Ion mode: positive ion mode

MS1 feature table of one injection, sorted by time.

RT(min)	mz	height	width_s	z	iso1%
15.47	534.468	5.0e1	10	-	-
15.47	575.504	2.3e1	5	-	-
15.47	494.789	1.3e1	6	-	-
15.47	455.239	6.7e0	4	-	-
15.47	620.559	5.4e1	4	-	-
15.47	632.560	4.7e1	8	-	-
15.47	617.532	2.8e1	4	-	-
15.47	556.542	2.5e1	6	-	-
15.47	611.590	2.2e1	9	-	-
15.47	313.889	1.9e1	6	-	-
15.47	505.222	1.1e1	4	-	-
15.48	576.515	5.9e1	5	-	-
15.48	616.532	4.3e1	6	-	-
15.48	615.539	2.1e1	6	-	-
15.48	527.499	1.6e1	4	-	-
15.48	697.617	1.1e1	6	-	-
15.49	595.553	3.0e1	5	-	-
15.49	494.777	1.5e1	5	-	-
15.49	472.308	1.1e1	5	-	-
15.49	422.321	1.1e1	5	-	-
15.50	646.589	4.1e1	4	-	-
15.50	619.553	3.8e1	9	-	-
15.50	591.532	3.0e1	8	-	-
15.50	483.439	1.0e1	3	-	-
15.51	607.545	3.2e1	12	-	-
15.51	165.991	2.6e1	6	-	-
15.51	716.663	1.9e1	6	-	-
15.51	557.533	1.4e1	5	-	-
15.52	624.598	4.4e1	5	-	-
15.52	551.489	3.6e1	7	-	-
15.52	589.498	2.8e1	8	-	-
15.53	574.489	4.3e1	7	-	-
15.53	539.501	3.8e1	10	-	-
15.53	658.580	3.8e1	8	-	-
15.53	927.148	2.8e1	4	-	-
15.53	383.262	2.6e1	3	-	-
15.53	518.449	2.0e1	6	-	-
15.53	480.436	1.7e1	6	-	-
15.53	700.639	1.7e1	6	-	-
15.53	170.094	1.0e1	4	-	-
15.53	603.530	2.6e1	13	-	-
15.53	508.236	1.7e1	8	-	-
15.53	681.545	1.1e1	6	-	-
15.54	648.602	5.1e1	4	-	-
15.54	642.552	3.7e1	5	-	-
15.54	223.987	3.4e1	8	-	-
15.54	614.527	3.4e1	6	-	-
15.54	542.536	2.2e1	6	-	-
15.54	286.898	1.9e1	7	-	-
15.54	499.478	1.5e1	8	-	-
15.54	182.190	1.5e1	5	-	-
15.55	540.518	5.6e1	6	-	-
15.55	620.570	5.4e1	9	-	-
15.55	577.509	4.2e1	6	-	-
15.55	628.552	4.0e1	5	-	-
15.55	223.983	3.9e1	16	-	-
15.55	567.522	3.7e1	14	-	-
15.55	652.623	3.4e1	9	-	-
15.55	623.584	3.3e1	13	-	-
15.55	456.430	1.1e1	4	-	-
15.55	117.961	1.1e1	5	-	-
15.55	639.131	1.0e1	4	-	-
15.55	124.090	7.9e0	4	-	-
15.56	522.475	5.3e1	8	1	40
15.56	600.498	3.0e1	9	-	-
15.56	688.606	3.0e1	19	-	-
15.56	533.452	2.3e1	6	-	-
15.56	639.616	2.1e1	5	-	-
15.56	685.581	1.5e1	4	-	-
15.56	697.577	1.1e1	4	-	-
15.56	683.575	1.0e1	6	-	-
15.57	526.495	5.5e1	7	-	-
15.57	676.630	3.6e1	3	-	-
15.57	546.467	3.2e1	4	-	-
15.57	544.452	2.5e1	9	-	-
15.57	665.634	2.2e1	7	-	-
15.57	136.026	1.4e1	3	-	-
15.58	616.532	4.9e1	7	-	-
15.58	674.604	4.2e1	28	-	-
15.58	560.477	4.1e1	7	-	-
15.58	702.621	3.4e1	5	-	-
15.58	609.568	3.3e1	12	-	-
15.58	692.642	3.0e1	6	-	-
15.58	743.422	1.4e1	2	-	-
15.58	519.438	1.2e1	4	-	-
15.58	634.574	5.7e1	4	-	-
15.58	182.961	4.1e1	13	-	-
15.58	664.621	3.6e1	13	-	-
15.58	649.587	3.2e1	7	-	-
15.58	589.510	2.9e1	5	-	-
15.58	691.642	2.6e1	9	-	-
15.58	103.961	2.1e1	14	-	-
15.58	514.499	2.0e1	7	-	-
15.58	468.416	1.7e1	4	-	-
15.58	464.397	1.1e1	4	-	-
15.59	709.661	2.0e1	3	-	-
15.60	608.569	5.7e1	6	-	-
15.60	482.455	3.1e1	7	-	-
15.60	339.328	1.4e1	8	-	-
15.61	650.606	5.7e1	14	-	-
15.61	582.549	5.4e1	10	-	-
15.61	638.598	5.4e1	3	-	-
15.61	574.500	4.7e1	8	-	-
15.61	628.537	4.1e1	13	-	-
15.61	644.554	4.0e1	5	-	-
15.61	498.469	3.5e1	7	-	-
15.61	484.455	3.4e1	7	-	-
15.61	547.465	2.3e1	6	-	-
15.61	284.901	2.2e1	2	-	-
15.61	500.474	1.6e1	4	-	-
15.61	570.587	1.3e1	5	-	-
15.62	534.471	3.9e1	5	-	-
15.62	692.660	3.8e1	13	-	-
15.62	658.574	3.8e1	3	-	-
15.62	482.441	3.0e1	5	-	-
15.62	165.994	2.5e1	9	-	-
15.62	313.881	9.1e0	5	-	-
15.63	510.464	5.5e1	18	-	-
15.63	686.605	3.4e1	6	-	-
15.63	146.984	2.9e1	13	-	-
15.63	452.387	1.3e1	6	-	-
15.63	588.509	5.6e1	17	-	-
15.63	243.878	5.5e1	9	-	-
15.63	537.479	3.4e1	4	-	-
15.63	659.578	3.3e1	4	-	-
15.63	702.630	2.8e1	5	-	-
15.63	730.675	2.1e1	5	-	-
15.63	480.429	2.1e1	5	-	-
15.63	770.688	1.0e1	8	-	-
15.64	630.543	4.2e1	5	-	-
15.64	579.533	4.1e1	15	-	-
15.64	577.519	3.7e1	5	-	-
15.64	100.017	3.6e1	9	-	-
15.64	704.649	3.1e1	6	-	-
15.65	560.483	3.5e1	4	-	-
15.65	617.539	2.8e1	5	-	-
15.65	656.571	2.7e1	3	-	-
15.65	525.485	2.7e1	6	-	-
15.65	101.513	2.3e1	5	-	-
15.65	573.356	2.2e1	6	-	-
15.65	661.413	1.7e1	6	-	-
15.66	522.473	5.2e1	10	-	-
15.66	532.439	2.5e1	5	-	-
15.66	689.635	1.3e1	5	-	-
15.66	171.154	1.2e1	4	-	-
15.67	338.331	5.2e1	10	-	-
15.67	595.555	4.3e1	17	-	-
15.67	666.622	4.3e1	5	-	-
15.67	496.454	4.1e1	14	-	-
15.67	603.527	3.5e1	5	-	-
15.67	537.492	2.7e1	4	-	-
15.67	471.302	2.3e1	3	-	-
15.67	441.278	2.2e1	4	-	-
15.67	102.136	2.1e1	7	-	-
15.67	167.992	1.0e1	3	-	-
15.68	532.447	3.2e1	13	-	-
15.68	589.522	3.1e1	4	-	-
15.68	627.502	1.4e1	4	-	-
15.68	655.646	1.0e1	4	-	-
15.69	575.485	3.4e1	5	-	-
15.69	584.581	2.0e1	5	-	-
15.69	619.561	3.7e1	8	-	-
15.69	704.630	3.4e1	2	-	-
15.69	643.538	2.8e1	6	-	-
15.69	245.874	2.3e1	7	-	-
15.69	513.491	1.7e1	8	-	-
15.69	102.096	1.1e1	9	-	-
15.70	574.490	5.2e1	6	-	-
15.70	534.472	4.3e1	10	-	-
15.70	537.475	3.0e1	5	-	-
15.70	284.903	2.4e1	4	-	-
15.70	683.598	2.3e1	4	-	-
15.70	746.676	1.6e1	7	-	-
15.70	742.663	1.4e1	4	-	-
15.70	110.023	1.2e1	5	-	-
15.71	581.535	4.1e1	10	-	-
15.71	644.560	3.9e1	3	-	-
15.71	518.440	2.5e1	7	-	-
15.71	138.983	1.9e1	7	-	-
15.71	114.019	1.3e1	5	-	-
15.71	117.965	1.3e1	5	-	-
15.72	549.494	3.9e1	4	-	-
15.72	577.522	3.8e1	7	-	-
15.72	651.605	3.2e1	7	-	-
15.72	561.477	2.8e1	13	-	-
15.72	705.653	2.2e1	7	-	-
15.72	712.640	1.7e1	5	-	-
15.72	215.123	1.4e1	3	-	-
15.73	112.521	5.0e1	19	-	-
15.73	512.482	4.3e1	5	-	-
15.73	589.513	3.1e1	3	-	-
15.73	506.433	2.8e1	10	-	-
15.73	661.609	2.4e1	4	-	-
15.73	101.510	2.0e1	7	-	-
15.73	671.570	1.8e1	4	-	-
15.73	723.631	1.7e1	5	-	-
15.73	685.594	1.6e1	8	-	-
15.73	515.507	1.2e1	5	-	-
15.73	140.960	1.1e1	9	-	-
15.73	505.413	9.1e0	6	-	-
15.74	596.574	5.1e1	5	-	-
15.74	614.524	4.2e1	9	-	-
15.74	546.463	3.9e1	21	-	-
15.74	549.482	3.4e1	4	-	-
15.74	601.500	2.4e1	5	-	-
15.74	427.278	2.2e1	4	-	-
15.74	927.152	2.0e1	4	-	-
15.74	102.132	1.8e1	9	-	-
15.74	715.148	1.6e1	5	-	-
15.74	244.878	7.1e0	5	-	-
15.74	591.533	5.0e1	10	-	-
15.74	229.134	2.5e1	5	-	-
15.74	470.437	1.6e1	7	-	-
15.74	721.650	1.5e1	5	-	-
15.75	676.612	4.2e1	9	-	-
15.75	623.586	3.5e1	3	-	-
15.75	686.608	3.0e1	5	-	-
15.75	511.469	2.7e1	4	-	-
15.75	625.606	2.6e1	7	-	-
15.75	556.549	2.5e1	7	-	-
15.75	545.448	1.4e1	5	-	-
15.76	672.596	3.3e1	3	-	-
15.76	570.546	2.7e1	3	-	-
15.76	718.644	2.1e1	5	-	-
15.76	100.966	8.6e0	6	-	-
15.77	565.510	4.5e1	14	-	-
15.77	555.523	3.3e1	5	-	-
15.77	656.567	3.1e1	4	-	-
15.77	466.405	1.7e1	4	-	-
15.78	678.638	4.6e1	7	-	-
15.78	600.509	4.1e1	10	-	-
15.78	413.247	3.4e1	6	-	-
15.78	665.629	3.3e1	9	-	-
15.78	518.431	2.6e1	4	-	-
15.78	714.615	2.5e1	5	-	-
15.78	703.616	1.8e1	4	-	-
15.78	467.435	1.0e1	4	-	-
15.79	610.586	5.4e1	5	-	-
15.79	243.879	4.4e1	8	-	-
15.79	625.593	3.1e1	9	-	-
15.79	572.474	3.1e1	4	-	-
15.79	744.666	1.7e1	5	-	-
15.79	516.406	1.2e1	5	-	-
15.79	487.337	9.8e0	6	-	-
15.80	574.495	5.3e1	10	-	-
15.80	526.501	5.3e1	13	-	-
15.80	605.540	4.5e1	6	-	-
15.80	101.017	2.0e1	4	-	-
15.80	101.971	1.4e1	9	-	-
15.80	577.506	3.7e1	5	-	-
15.80	677.617	3.4e1	4	-	-
15.80	661.596	3.4e1	5	-	-
15.80	498.476	3.1e1	10	-	-
15.80	509.463	2.6e1	4	-	-
15.80	215.123	2.0e1	5	-	-
15.80	495.447	1.8e1	5	-	-
15.81	534.460	4.9e1	5	-	-
15.81	704.651	4.1e1	6	-	-
15.81	645.556	3.4e1	10	-	-
15.81	103.960	1.9e1	9	-	-
15.81	533.449	1.9e1	6	-	-
15.81	514.511	1.7e1	4	-	-
15.82	186.982	3.2e1	3	-	-
15.82	694.645	2.8e1	4	-	-
15.82	532.450	2.6e1	8	-	-
15.82	523.470	2.6e1	4	-	-
15.82	497.452	2.2e1	5	-	-
15.82	657.576	1.7e1	6	-	-
15.82	543.522	1.3e1	4	-	-
15.83	688.627	3.7e1	6	-	-
15.83	551.507	3.6e1	7	-	-
15.83	515.328	2.4e1	6	-	-
15.83	627.514	1.6e1	5	-	-
15.84	510.470	4.9e1	11	-	-
15.84	658.579	4.2e1	7	-	-
15.84	591.523	4.1e1	5	-	-
15.84	637.597	3.5e1	5	-	-
15.84	655.556	2.3e1	3	-	-
15.84	492.417	1.8e1	6	-	-
15.84	743.665	1.0e1	5	-	-
15.85	644.560	4.9e1	6	-	-
15.85	567.525	4.5e1	14	-	-
15.85	692.642	3.6e1	5	-	-
15.85	575.495	2.8e1	8	-	-
15.85	734.689	2.5e1	8	-	-
15.85	615.520	2.4e1	6	-	-
15.85	427.277	2.3e1	7	-	-
15.85	483.458	1.3e1	3	-	-
15.85	485.316	5.7e1	8	-	-
15.85	588.507	5.3e1	15	-	-
15.85	565.516	4.3e1	10	-	-
15.85	603.529	4.1e1	9	-	-
15.85	670.582	3.9e1	14	-	-
15.85	569.548	3.1e1	6	-	-
15.85	687.627	2.9e1	4	-	-
15.85	685.571	1.8e1	4	-	-
15.85	556.433	1.4e1	4	-	-
15.85	114.019	1.0e1	5	-	-
15.86	664.619	5.6e1	4	-	-
15.86	674.616	4.7e1	3	-	-
15.86	671.574	2.6e1	6	-	-
15.86	730.662	2.3e1	5	-	-
15.86	105.961	9.1e0	5	-	-
15.87	673.592	2.7e1	8	-	-
15.87	494.436	2.5e1	3	-	-
15.87	500.477	1.8e1	3	-	-
15.87	705.656	1.6e1	6	-	-
15.87	683.580	1.6e1	6	-	-
15.87	669.576	1.4e1	4	-	-
15.88	593.540	5.4e1	20	-	-
15.88	628.536	4.0e1	7	-	-
15.88	647.592	3.9e1	4	-	-
15.88	698.613	2.9e1	5	-	-
15.88	640.507	2.5e1	5	-	-
15.88	573.489	2.0e1	3	-	-
15.88	928.161	1.6e1	5	-	-
15.88	711.633	1.5e1	5	-	-
15.89	644.571	5.6e1	14	-	-
15.89	651.618	3.3e1	11	-	-
15.89	555.536	3.3e1	17	-	-
15.89	223.990	2.7e1	3	-	-
15.89	504.427	1.4e1	8	-	-
15.89	472.457	1.2e1	5	-	-
15.89	452.375	1.0e1	6	-	-
15.90	243.883	3.6e1	4	-	-
15.90	508.449	3.4e1	5	-	-
15.90	498.463	3.1e1	4	-	-
15.90	529.335	1.9e1	4	-	-
15.91	633.558	4.0e1	10	-	-
15.91	497.461	1.9e1	3	-	-
15.91	513.498	1.6e1	8	-	-
15.91	466.412	1.4e1	4	-	-
15.91	548.477	5.6e1	4	-	-
15.91	676.630	4.7e1	6	-	-
15.91	273.160	3.6e1	2	-	-
15.91	583.556	3.6e1	9	-	-
15.91	659.593	3.1e1	4	-	-
15.91	226.953	2.2e1	5	-	-
15.91	101.515	1.6e1	7	-	-
15.91	101.016	1.4e1	8	-	-
15.91	136.022	1.2e1	3	-	-
15.92	534.457	4.4e1	4	-	-
15.92	623.587	4.3e1	5	-	-
15.92	539.503	3.0e1	5	-	-
15.92	482.440	2.5e1	6	-	-
15.92	511.470	2.1e1	6	-	-
15.92	245.881	1.3e1	5	-	-
15.92	694.555	1.2e1	4	-	-
15.92	485.454	1.0e1	5	-	-
15.93	633.569	3.7e1	6	-	-
15.93	641.533	1.8e1	4	-	-
15.93	530.435	1.7e1	3	-	-
15.93	772.694	1.5e1	8	-	-
15.93	129.991	1.4e1	11	-	-
15.93	186.148	1.2e1	6	-	-
15.94	658.579	5.0e1	4	-	-
15.94	678.639	4.8e1	8	-	-
15.94	464.383	2.1e1	4	-	-
15.94	471.302	2.0e1	4	-	-
15.95	143.963	5.6e1	14	-	-
15.95	593.534	4.8e1	9	-	-
15.95	556.544	3.9e1	3	-	-
15.95	413.248	2.7e1	6	-	-
15.95	657.566	2.2e1	3	-	-
15.95	284.902	1.9e1	6	-	-
15.95	729.652	1.3e1	8	-	-
15.95	486.319	1.0e1	3	-	-
15.96	591.536	4.7e1	3	-	-
15.96	575.489	4.1e1	6	-	-
15.96	672.591	4.1e1	6	1	70
15.96	494.440	3.9e1	10	-	-
15.96	603.513	3.8e1	6	-	-
15.96	265.955	2.0e1	3	-	-
15.96	136.026	1.4e1	3	-	-
15.96	768.691	9.1e0	5	-	-
15.96	630.551	5.3e1	7	-	-
15.96	567.533	4.3e1	6	-	-
15.96	640.607	2.7e1	5	-	-
15.96	528.508	2.5e1	4	-	-
15.96	673.578	2.5e1	7	-	-
15.96	102.136	2.0e1	3	-	-
15.96	756.674	1.9e1	4	-	-
15.96	165.993	1.7e1	7	-	-
15.96	115.972	1.4e1	7	-	-
15.97	660.592	5.7e1	34	-	-
15.97	560.478	4.9e1	2	-	-
15.97	510.473	4.6e1	3	-	-
15.97	643.550	2.7e1	9	-	-
15.97	558.457	2.3e1	4	-	-
15.97	671.584	2.2e1	5	-	-
15.97	484.470	2.1e1	4	-	-
15.97	507.435	1.5e1	3	-	-
15.97	436.338	1.5e1	4	-	-
15.98	595.542	4.8e1	5	-	-
15.98	663.600	3.9e1	5	-	-
15.98	614.516	3.4e1	3	-	-
15.98	549.473	2.9e1	5	-	-
15.98	509.458	1.9e1	5	-	-
15.98	585.570	1.5e1	4	-	-
15.98	543.531	1.3e1	6	-	-
